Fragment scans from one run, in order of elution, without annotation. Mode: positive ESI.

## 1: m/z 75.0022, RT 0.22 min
large (above 15% of base peak) | 75.0023	65.9784
small (below 15%) | 66.4755	56.9627	56.9420

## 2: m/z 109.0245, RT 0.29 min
large (above 15% of base peak) | 109.0234	80.9943	79.0122
small (below 15%) | 107.0060	100.9470	90.9790	90.9487	88.9871	84.9590	80.9631	76.9984	59.0056	53.0762

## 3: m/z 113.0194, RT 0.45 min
large (above 15% of base peak) | 113.0187	98.9765	95.0077	84.9602
small (below 15%) | 102.9620	98.9941	94.9385	89.9712	75.0008	68.9809	57.0684	57.0011

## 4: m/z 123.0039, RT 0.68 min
large (above 15% of base peak) | 123.0037	95.0088
small (below 15%) | 120.9522	113.9715	105.0543	105.0008	104.9565	102.9971	95.0586	86.9535	78.9481

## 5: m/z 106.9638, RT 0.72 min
large (above 15% of base peak) | 89.0175	88.9530	75.0016	70.9798	59.0078
small (below 15%) | 106.9613	102.9109	97.9584	88.9815	84.9586	80.0483	78.9983	77.0158	74.9284	68.9813	60.9864	58.9693	55.9452

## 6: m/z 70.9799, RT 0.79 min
large (above 15% of base peak) | 70.9800	53.0410
small (below 15%) | 53.3287	53.0785

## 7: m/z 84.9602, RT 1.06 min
large (above 15% of base peak) | 84.9588	57.0341
small (below 15%) | 57.0743

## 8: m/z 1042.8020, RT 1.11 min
large (above 15% of base peak) | 1042.8011
small (below 15%) | 1038.1621	1027.2095	1027.1237	1008.7984	974.8112	906.8275	718.4400	260.8977	226.9528

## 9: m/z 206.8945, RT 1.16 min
large (above 15% of base peak) | 206.8945	90.9772	80.9480

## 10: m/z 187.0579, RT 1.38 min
large (above 15% of base peak) | 187.0593	168.9444
small (below 15%) | 96.5468

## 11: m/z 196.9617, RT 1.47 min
large (above 15% of base peak) | 196.9610	98.9837	80.9482
small (below 15%) | 80.9730

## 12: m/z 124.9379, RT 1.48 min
large (above 15% of base peak) | 124.9378
small (below 15%) | 74.9732	74.9325

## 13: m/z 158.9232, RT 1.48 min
large (above 15% of base peak) | 158.9220
small (below 15%) | 61.0396

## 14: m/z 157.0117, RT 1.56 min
large (above 15% of base peak) | 138.9305	126.9367	84.9610	55.0145
small (below 15%) | 85.0009

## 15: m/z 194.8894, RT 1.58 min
large (above 15% of base peak) | 194.8891
small (below 15%) | 172.1227	152.9474	80.9467

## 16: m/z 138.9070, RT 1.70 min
large (above 15% of base peak) | 138.9059	80.9478
small (below 15%) | 120.9527	81.9495

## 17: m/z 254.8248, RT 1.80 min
large (above 15% of base peak) | 254.8277	196.8643	80.9467
small (below 15%) | 236.9391	236.8957	236.8644	219.8107	219.1364	218.8686	216.8740	196.0591	164.9277	71.0862

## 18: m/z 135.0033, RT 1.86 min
large (above 15% of base peak) | 135.0047	116.9904
small (below 15%) | 91.3936	63.0968

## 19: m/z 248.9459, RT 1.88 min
large (above 15% of base peak) | 248.9436	203.0405
small (below 15%) | 233.7818	220.9519	159.1855	159.0128	157.0351

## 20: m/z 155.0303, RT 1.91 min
large (above 15% of base peak) | 128.9875	110.9756	100.9912	64.9975	56.9640	55.0174
small (below 15%) | 146.9977	129.9897	84.9560	80.0021	75.8817	74.9760	66.9848	63.9888	56.0220	55.9925

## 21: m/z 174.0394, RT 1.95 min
large (above 15% of base peak) | 174.0419	156.1356	136.9339	129.9861	111.9532	102.9955	56.9643	55.0420
small (below 15%) | 94.9965

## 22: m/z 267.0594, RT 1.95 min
large (above 15% of base peak) | 267.0595	104.9948
small (below 15%) | 248.9484	240.0933	239.0198	196.9937	194.8872	191.8142	167.0432	162.9993	135.0039	129.9851	112.9854	105.0354	96.9196	86.9568

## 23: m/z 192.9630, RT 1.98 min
large (above 15% of base peak) | 192.9624	174.9929	135.0029
small (below 15%) | 161.0030	147.0271	142.9864	135.1812	133.0074	117.1098	80.9474

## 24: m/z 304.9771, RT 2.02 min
large (above 15% of base peak) | 214.9474	135.0020
small (below 15%) | 266.8850	240.9242	214.9762	196.9644	186.9075	180.9551	167.0003	166.9765	158.9100	136.9333	96.9201	82.9412	80.9461

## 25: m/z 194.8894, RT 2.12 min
large (above 15% of base peak) | 194.8897	135.0007
small (below 15%) | 176.9339	159.0243	151.9199	107.0504	85.0241	69.0328

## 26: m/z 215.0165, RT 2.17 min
large (above 15% of base peak) | 215.0125	196.8870	174.8802	140.9530	140.9155	136.9323	124.9570	118.9176	84.9592
small (below 15%) | 178.8807	164.9077	98.9177	96.9213	85.0614	76.9601

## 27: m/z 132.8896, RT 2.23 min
large (above 15% of base peak) | 132.8916	115.0355	114.9880	101.0089	88.9683	88.9495	87.0319	86.9546
small (below 15%) | 126.9640	107.9560	88.9941	84.9574

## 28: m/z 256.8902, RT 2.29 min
large (above 15% of base peak) | 256.8915
small (below 15%) | 238.9741	238.9339	238.8705	238.8155	218.8640	211.0243	210.8570	202.9366	198.8656	197.1736	167.0287	158.9254	98.9827	80.9464

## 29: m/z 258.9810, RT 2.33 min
large (above 15% of base peak) | 154.9694
small (below 15%) | 240.9678	238.9977	226.9789	222.9181	220.9167	220.8823	212.8558	208.9236	188.1044	174.9977	164.9275	152.9879	140.9070	126.0653	126.0268	112.9568	84.9657	82.9446	80.8792

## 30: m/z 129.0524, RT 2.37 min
large (above 15% of base peak) | 87.0067	68.9966	56.9631
small (below 15%) | 129.0523	112.0976	97.0025	84.9596	76.9958	69.0413

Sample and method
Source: Mus musculus
Mass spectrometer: 6545 Q-TOF LC/MS
Sample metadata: health: ARDS (acute respiratory distress syndrome); material: bronchoalveolar lavage fluid; latitude and longitude as deposited: 40.00 N, 83.02 W; extract: chloroform-methanol-water (1:3:1); treatment: LPS, no vesicle treatment
Study: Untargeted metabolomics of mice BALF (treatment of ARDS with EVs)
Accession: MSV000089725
